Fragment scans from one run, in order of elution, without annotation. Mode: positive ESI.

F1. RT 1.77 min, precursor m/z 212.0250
mass/charge;RelativeIntensity
80.052;0.04
92.053;0.08
102.038;0.04
108.005;0.11
109.012;0.21
110.020;0.05
122.008;0.05
124.024;0.20
135.016;0.75
136.023;0.33
165.981;0.19
167.996;1.00
168.998;0.08
194.013;0.05

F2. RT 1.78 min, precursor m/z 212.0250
mass/charge;RelativeIntensity
92.051;0.08
108.007;0.09
109.014;0.16
110.020;0.04
122.007;0.06
124.025;0.19
135.017;0.68
136.024;0.37
165.981;0.15
166.985;0.04
167.996;1.00
169.000;0.07
169.992;0.09
194.016;0.04

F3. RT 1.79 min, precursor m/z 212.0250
mass/charge;RelativeIntensity
80.052;0.05
92.052;0.12
108.005;0.08
109.013;0.22
110.019;0.13
124.023;0.20
125.026;0.06
135.016;0.59
136.024;0.43
137.010;0.05
165.981;0.19
167.996;1.00
168.999;0.10
169.991;0.08

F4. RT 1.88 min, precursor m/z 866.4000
mass/charge;RelativeIntensity
121.023;0.03
135.880;0.03
149.024;0.30
193.053;0.28
237.076;0.10
325.077;0.09
385.097;0.04
577.137;0.36
578.142;0.24
608.204;0.05
621.162;1.00
622.172;0.49
696.232;0.04
819.357;0.08

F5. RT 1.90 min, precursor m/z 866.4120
mass/charge;RelativeIntensity
149.028;0.21
193.054;0.20
194.057;0.07
237.082;0.10
325.075;0.08
385.092;0.11
385.965;0.06
533.102;0.10
577.125;0.29
577.152;0.10
577.170;0.06
621.158;1.00
622.174;0.15
623.178;0.19

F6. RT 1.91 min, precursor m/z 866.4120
mass/charge;RelativeIntensity
149.028;0.68
190.130;0.06
193.051;0.21
194.061;0.08
210.183;0.06
237.081;0.14
341.085;0.07
385.097;0.07
524.130;0.10
577.141;0.41
578.127;0.07
621.169;1.00
622.182;0.21
866.424;0.08

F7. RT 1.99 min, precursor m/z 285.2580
mass/charge;RelativeIntensity
71.089;0.12
83.050;0.03
88.114;0.04
100.079;0.08
111.047;0.02
152.145;0.05
156.146;0.06
157.146;0.03
170.157;1.00
170.219;0.03
171.156;0.12

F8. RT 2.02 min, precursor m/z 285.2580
mass/charge;RelativeIntensity
71.093;0.06
82.063;0.05
88.114;0.06
100.081;0.09
111.044;0.05
170.159;1.00
170.195;0.13
170.802;0.05
171.158;0.16
180.926;0.06
186.152;0.05
198.153;0.09
204.908;0.05
216.948;0.06

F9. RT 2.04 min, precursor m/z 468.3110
mass/charge;RelativeIntensity
95.085;0.07
97.104;0.17
120.083;0.09
134.093;0.10
138.128;0.04
145.101;0.05
223.174;0.04
237.147;0.06
240.179;0.05
286.173;0.05
298.184;0.05
422.309;0.44
450.303;0.10
468.314;1.00

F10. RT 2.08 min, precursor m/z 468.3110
mass/charge;RelativeIntensity
95.082;0.07
103.059;0.12
105.077;0.06
120.086;0.14
134.102;0.12
238.157;0.06
252.174;0.06
270.154;0.07
271.156;0.09
284.174;0.07
422.309;0.26
423.312;0.06
450.308;0.11
468.316;1.00

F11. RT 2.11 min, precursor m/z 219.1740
mass/charge;RelativeIntensity
77.038;0.30
79.067;0.24
91.057;0.48
105.073;1.00
115.061;0.30
120.958;0.30
121.113;0.29
135.086;0.28
141.075;0.30
145.103;0.55
155.091;0.38
161.137;0.58
170.113;0.36
203.146;0.86

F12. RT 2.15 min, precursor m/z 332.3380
mass/charge;RelativeIntensity
66.043;0.04
78.045;0.04
91.058;1.00
92.057;0.04
93.073;0.06
129.080;0.04
136.832;0.04
217.854;0.05
240.274;0.24
241.279;0.07
258.885;0.07
276.911;0.04
287.089;0.05
289.162;0.04

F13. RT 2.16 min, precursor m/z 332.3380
mass/charge;RelativeIntensity
91.057;1.00
92.063;0.10
115.063;0.04
128.067;0.05
148.120;0.04
209.138;0.09
230.093;0.04
240.257;0.06
240.281;0.08
241.273;0.15
258.070;0.04
259.087;0.04
286.141;0.20
311.681;0.04

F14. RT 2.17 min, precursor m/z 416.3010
mass/charge;RelativeIntensity
91.056;0.03
121.104;0.02
133.104;0.02
203.146;0.36
204.149;0.05
219.178;1.00
220.181;0.14

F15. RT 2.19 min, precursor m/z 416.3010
mass/charge;RelativeIntensity
91.058;0.05
121.102;0.03
203.147;0.35
204.152;0.03
219.178;1.00
220.182;0.13

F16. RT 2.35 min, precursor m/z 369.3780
mass/charge;RelativeIntensity
71.087;0.04
79.058;0.04
95.086;0.04
108.079;0.04
137.131;0.04
142.092;0.05
165.979;0.10
167.993;0.08
210.158;0.07
280.310;0.05
287.855;0.30
324.327;1.00
324.346;0.27
325.341;0.12

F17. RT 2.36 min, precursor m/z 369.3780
mass/charge;RelativeIntensity
84.080;0.08
94.066;0.05
95.084;0.06
137.134;0.07
144.047;0.10
165.985;0.07
169.981;0.07
221.858;0.05
227.030;0.12
228.180;0.08
269.844;0.15
287.860;0.15
324.330;1.00
325.330;0.48

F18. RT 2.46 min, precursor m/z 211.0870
mass/charge;RelativeIntensity
115.056;0.49
140.053;0.57
141.043;0.06
142.070;0.12
166.067;0.06
167.061;0.20
168.068;0.39
169.078;0.88
169.136;0.10
170.084;0.07
192.072;0.32
193.079;1.00
194.086;0.07
211.087;0.18

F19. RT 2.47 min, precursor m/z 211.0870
mass/charge;RelativeIntensity
115.056;0.71
117.056;0.06
139.055;0.11
140.053;0.47
142.066;0.15
166.053;0.07
166.074;0.14
167.063;0.19
168.070;0.30
169.079;1.00
170.081;0.11
192.069;0.27
193.078;0.56
211.089;0.14

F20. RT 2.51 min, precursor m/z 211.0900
mass/charge;RelativeIntensity
77.041;0.10
90.906;0.31
115.058;0.93
140.054;0.43
141.059;0.11
142.065;0.14
167.060;0.17
168.070;0.26
168.085;0.33
169.080;1.00
192.067;0.13
193.081;0.63
194.083;0.21
211.093;0.10

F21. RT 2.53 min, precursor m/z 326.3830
mass/charge;RelativeIntensity
149.920;0.04
180.924;0.02
184.213;0.03
186.224;0.49
187.228;0.05
198.937;0.02
207.882;0.02
209.877;0.76
210.881;0.06
211.886;0.02
227.886;0.24
228.887;0.02
229.882;0.03
326.382;1.00

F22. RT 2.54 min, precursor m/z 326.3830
mass/charge;RelativeIntensity
85.105;0.02
184.208;0.05
186.225;0.74
187.225;0.03
187.242;0.02
190.938;0.03
192.873;0.05
209.878;1.00
210.879;0.13
218.917;0.03
227.890;0.31
228.895;0.03
245.901;0.04
326.382;0.96

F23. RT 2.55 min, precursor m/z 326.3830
mass/charge;RelativeIntensity
71.090;0.03
87.048;0.03
88.027;0.02
184.208;0.04
186.225;0.56
187.227;0.05
207.877;0.02
209.877;1.00
210.882;0.16
227.887;0.24
228.075;0.03
245.902;0.03
326.383;0.82

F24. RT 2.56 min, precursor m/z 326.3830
mass/charge;RelativeIntensity
92.062;0.03
148.919;0.03
184.204;0.03
186.151;0.02
186.221;0.35
187.230;0.06
209.877;1.00
210.878;0.15
211.875;0.04
225.900;0.02
227.889;0.21
326.382;0.68

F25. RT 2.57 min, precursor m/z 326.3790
mass/charge;RelativeIntensity
184.209;0.04
186.225;0.27
207.883;0.06
209.877;1.00
210.878;0.14
211.879;0.04
227.888;0.23
228.888;0.04
245.900;0.10
326.380;0.49

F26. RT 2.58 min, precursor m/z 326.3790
mass/charge;RelativeIntensity
183.102;0.04
184.209;0.04
186.225;0.26
207.877;0.09
209.877;1.00
210.871;0.05
211.874;0.03
225.897;0.04
227.887;0.23
228.888;0.04
229.888;0.03
245.897;0.04
247.889;0.05
326.380;0.30

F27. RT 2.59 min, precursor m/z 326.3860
mass/charge;RelativeIntensity
186.224;0.09
192.878;0.03
198.934;0.04
207.882;0.04
209.878;1.00
210.878;0.09
211.868;0.04
211.884;0.03
214.154;0.05
227.888;0.30
245.892;0.08

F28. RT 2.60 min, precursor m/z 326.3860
mass/charge;RelativeIntensity
149.910;0.02
184.200;0.03
186.228;0.09
187.226;0.03
207.880;0.07
209.878;1.00
210.880;0.12
211.875;0.06
225.895;0.06
227.889;0.28
245.891;0.07
246.895;0.02

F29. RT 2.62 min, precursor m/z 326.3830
mass/charge;RelativeIntensity
186.216;0.02
186.228;0.05
187.228;0.04
207.879;0.04
209.877;1.00
210.863;0.04
210.880;0.06
211.872;0.02
218.914;0.02
227.887;0.29
245.897;0.03
326.382;0.10

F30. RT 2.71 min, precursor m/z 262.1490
mass/charge;RelativeIntensity
146.097;0.04
147.070;0.04
186.094;0.14
187.103;0.15
188.106;0.07
202.128;0.04
203.134;0.15
204.135;0.03
206.087;0.04
232.099;0.16
246.116;1.00
247.123;0.39
248.128;0.04
262.148;0.32

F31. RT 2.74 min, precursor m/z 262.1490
mass/charge;RelativeIntensity
144.084;0.03
145.068;0.04
146.071;0.03
146.100;0.06
186.095;0.14
187.101;0.17
188.109;0.04
202.125;0.03
203.132;0.16
206.085;0.03
232.100;0.16
246.116;1.00
247.122;0.33
262.147;0.30

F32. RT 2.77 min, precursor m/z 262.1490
mass/charge;RelativeIntensity
145.068;0.04
146.101;0.07
186.095;0.09
187.102;0.15
188.109;0.04
202.126;0.06
203.134;0.15
205.075;0.03
206.084;0.04
232.100;0.14
246.116;1.00
247.121;0.39
248.126;0.04
262.147;0.23

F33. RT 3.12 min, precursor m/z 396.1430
mass/charge;RelativeIntensity
79.058;0.07
84.083;0.20
85.091;0.08
86.100;0.07
135.017;0.04
136.027;0.06
165.982;0.14
165.999;0.04
166.982;0.10
166.992;0.09
166.998;0.07
167.995;1.00
168.068;0.07
169.995;0.08

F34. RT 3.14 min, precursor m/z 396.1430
mass/charge;RelativeIntensity
70.066;0.04
84.086;0.26
108.007;0.06
109.013;0.06
124.110;0.04
130.053;0.04
136.025;0.08
165.987;0.10
166.993;0.06
167.972;0.05
167.997;1.00
168.996;0.13
169.991;0.12
278.859;0.05

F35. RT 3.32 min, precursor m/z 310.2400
mass/charge;RelativeIntensity
192.872;0.04
209.876;1.00
210.879;0.22
211.878;0.05
227.888;0.19
228.891;0.04
229.886;0.04
245.896;0.02
250.903;0.04

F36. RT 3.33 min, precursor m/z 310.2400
mass/charge;RelativeIntensity
192.875;0.05
209.877;1.00
210.879;0.33
211.874;0.08
227.888;0.26
228.901;0.03
250.905;0.06

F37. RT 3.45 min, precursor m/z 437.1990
mass/charge;RelativeIntensity
147.114;0.05
148.040;0.06
163.110;0.06
169.051;0.06
177.975;0.05
180.082;0.06
184.073;0.07
210.970;0.05
303.127;0.16
322.831;0.06
336.853;0.05
378.843;0.17
390.953;0.13
437.197;1.00

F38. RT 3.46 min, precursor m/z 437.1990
mass/charge;RelativeIntensity
146.005;0.06
152.146;0.08
207.161;0.07
228.972;0.08
231.110;0.08
252.096;0.05
275.071;0.07
284.158;0.06
293.161;0.06
296.290;0.06
303.121;0.12
314.841;0.07
366.303;0.18
437.194;1.00

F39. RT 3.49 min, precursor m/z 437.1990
mass/charge;RelativeIntensity
115.058;0.03
141.072;0.03
158.105;0.03
177.975;0.04
199.185;0.03
210.965;0.05
221.130;0.04
232.907;0.04
260.101;0.04
265.182;0.03
291.211;0.17
303.125;0.18
365.279;0.03
437.195;1.00

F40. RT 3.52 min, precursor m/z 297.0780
mass/charge;RelativeIntensity
102.036;0.16
108.006;0.37
109.012;0.06
122.009;0.23
123.011;0.07
135.017;0.08
136.026;0.10
148.025;0.06
165.981;1.00
166.988;0.52
167.974;0.07
167.995;0.47
168.984;0.05
190.073;0.15

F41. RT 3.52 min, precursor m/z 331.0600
mass/charge;RelativeIntensity
91.057;0.38
108.003;0.14
117.061;0.12
118.068;0.59
119.076;0.29
122.007;0.12
165.981;1.00
166.981;0.11
166.992;0.06
167.999;0.17
224.044;0.06
224.058;0.18
229.891;0.08
268.025;0.09

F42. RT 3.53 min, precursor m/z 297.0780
mass/charge;RelativeIntensity
84.083;0.09
102.039;0.18
108.006;0.28
109.011;0.05
122.008;0.23
123.012;0.05
135.016;0.05
136.025;0.11
138.971;0.10
165.981;1.00
166.988;0.51
167.996;0.37
169.992;0.05
190.072;0.10

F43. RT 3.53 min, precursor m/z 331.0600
mass/charge;RelativeIntensity
91.057;0.35
94.992;0.12
102.038;0.13
108.005;0.38
118.069;0.63
119.074;0.31
122.008;0.25
165.980;1.00
166.988;0.53
167.973;0.09
167.995;0.20
211.875;0.09
223.049;0.17
224.055;0.29

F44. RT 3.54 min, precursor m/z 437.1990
mass/charge;RelativeIntensity
138.070;0.08
142.133;0.04
177.978;0.05
185.103;0.06
228.976;0.08
238.253;0.04
245.034;0.16
250.185;0.05
275.156;0.07
303.107;0.04
303.115;0.06
303.129;0.05
384.326;0.06
437.194;1.00

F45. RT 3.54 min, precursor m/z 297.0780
mass/charge;RelativeIntensity
102.039;0.11
108.006;0.38
122.008;0.32
123.016;0.08
133.000;0.05
135.014;0.08
138.971;0.10
148.025;0.07
165.981;1.00
166.988;0.47
167.977;0.06
167.996;0.31
168.983;0.05
190.071;0.12

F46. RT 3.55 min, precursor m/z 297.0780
mass/charge;RelativeIntensity
84.085;0.05
102.036;0.12
108.005;0.27
109.010;0.05
122.006;0.37
123.014;0.05
136.025;0.06
138.973;0.06
148.027;0.13
149.031;0.05
165.981;1.00
166.988;0.51
167.994;0.41
190.070;0.16

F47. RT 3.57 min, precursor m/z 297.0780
mass/charge;RelativeIntensity
70.068;0.09
84.084;0.06
102.033;0.19
108.006;0.45
109.010;0.14
122.007;0.31
136.025;0.07
138.968;0.09
148.021;0.13
165.982;1.00
166.987;0.49
167.996;0.40
168.989;0.09
190.076;0.12

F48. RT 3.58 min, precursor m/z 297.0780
mass/charge;RelativeIntensity
70.066;0.08
102.037;0.13
108.007;0.25
122.010;0.20
136.015;0.07
136.025;0.05
148.025;0.07
165.981;1.00
166.991;0.34
167.995;0.32
168.989;0.04
169.993;0.06
190.069;0.20
199.933;0.04

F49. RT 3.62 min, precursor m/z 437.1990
mass/charge;RelativeIntensity
84.087;0.05
110.073;0.06
133.107;0.05
135.080;0.05
144.081;0.04
159.074;0.05
167.129;0.04
194.063;0.06
194.152;0.05
303.130;0.24
316.888;0.06
331.899;0.08
396.837;0.05
437.197;1.00

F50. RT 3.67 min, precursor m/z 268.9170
mass/charge;RelativeIntensity
91.058;1.00
92.058;0.05
95.090;0.38
106.066;0.05
110.072;0.06
136.065;0.11
136.122;0.06
150.111;0.05
167.094;0.05
180.925;0.05
209.883;0.05
234.130;0.06
250.170;0.05

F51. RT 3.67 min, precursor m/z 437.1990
mass/charge;RelativeIntensity
118.104;0.01
133.091;0.01
159.078;0.01
223.111;0.01
247.874;0.01
260.109;0.01
276.026;0.01
303.122;0.11
304.133;0.04
304.174;0.01
336.351;0.01
338.859;0.01
432.735;0.01
437.197;1.00

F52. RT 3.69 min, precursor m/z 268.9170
mass/charge;RelativeIntensity
57.072;0.06
72.045;0.05
74.064;0.12
91.057;1.00
93.068;0.19
120.957;0.09
144.091;0.13
152.070;0.11
165.064;0.08
165.074;0.38
166.085;0.07
181.930;0.06
182.101;0.05

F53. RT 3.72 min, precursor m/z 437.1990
mass/charge;RelativeIntensity
148.113;0.19
152.070;0.06
171.080;0.05
184.122;0.10
187.918;0.07
196.205;0.05
243.104;0.05
278.888;0.05
299.017;0.10
303.121;0.16
337.283;0.07
340.185;0.05
437.198;1.00

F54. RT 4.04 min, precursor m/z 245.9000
mass/charge;RelativeIntensity
79.063;0.05
83.066;0.05
105.033;0.05
123.050;0.05
124.091;1.00
125.097;0.05
132.897;0.30
132.908;0.11
148.083;0.08
149.909;0.28
157.102;0.05
158.085;0.05
166.966;0.05
176.149;0.05

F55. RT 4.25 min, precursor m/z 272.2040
mass/charge;RelativeIntensity
132.084;0.16
143.074;0.16
144.084;0.15
158.100;0.40
170.101;0.14
172.118;0.23
174.130;0.21
184.117;0.55
185.122;0.31
198.131;0.96
199.138;1.00
200.146;0.58
214.164;0.78
215.168;0.50

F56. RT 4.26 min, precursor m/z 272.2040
mass/charge;RelativeIntensity
130.071;0.22
142.079;0.18
158.100;0.76
170.101;0.22
171.107;0.19
172.115;0.25
174.130;0.31
184.115;0.52
185.123;0.52
198.132;1.00
199.138;0.85
200.147;0.85
214.162;0.81
215.170;0.55

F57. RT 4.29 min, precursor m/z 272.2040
mass/charge;RelativeIntensity
130.068;0.21
144.083;0.26
158.102;0.46
170.100;0.14
171.105;0.17
172.114;0.25
184.115;0.49
185.121;0.42
198.135;0.46
199.142;0.57
199.257;0.16
200.145;0.87
201.150;0.16
214.161;1.00

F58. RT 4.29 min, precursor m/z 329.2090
mass/charge;RelativeIntensity
83.090;0.05
88.025;0.07
88.079;0.05
132.050;0.09
150.911;0.05
184.155;0.05
209.877;1.00
210.879;0.25
211.874;0.39
228.884;0.18
229.882;0.21
245.910;0.09
247.877;0.05
315.193;0.05

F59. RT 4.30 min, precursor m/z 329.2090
mass/charge;RelativeIntensity
91.054;0.10
104.053;0.08
115.055;0.06
132.046;0.09
209.876;1.00
210.875;0.44
211.877;0.36
227.889;0.28
228.890;0.19
228.948;0.06
246.899;0.28
271.090;0.08
276.909;0.07
315.059;0.10

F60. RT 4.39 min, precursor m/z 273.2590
mass/charge;RelativeIntensity
83.080;0.05
84.080;0.08
85.104;0.10
93.074;0.05
120.952;0.05
143.977;0.05
159.058;0.05
185.122;0.05
200.146;0.06
212.232;0.08
212.248;0.13
230.253;1.00
231.258;0.14
257.182;0.05

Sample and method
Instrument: Xevo G2 Q-Tof
Preparation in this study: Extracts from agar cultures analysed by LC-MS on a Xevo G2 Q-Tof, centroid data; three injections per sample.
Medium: LB
Run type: medium control
Data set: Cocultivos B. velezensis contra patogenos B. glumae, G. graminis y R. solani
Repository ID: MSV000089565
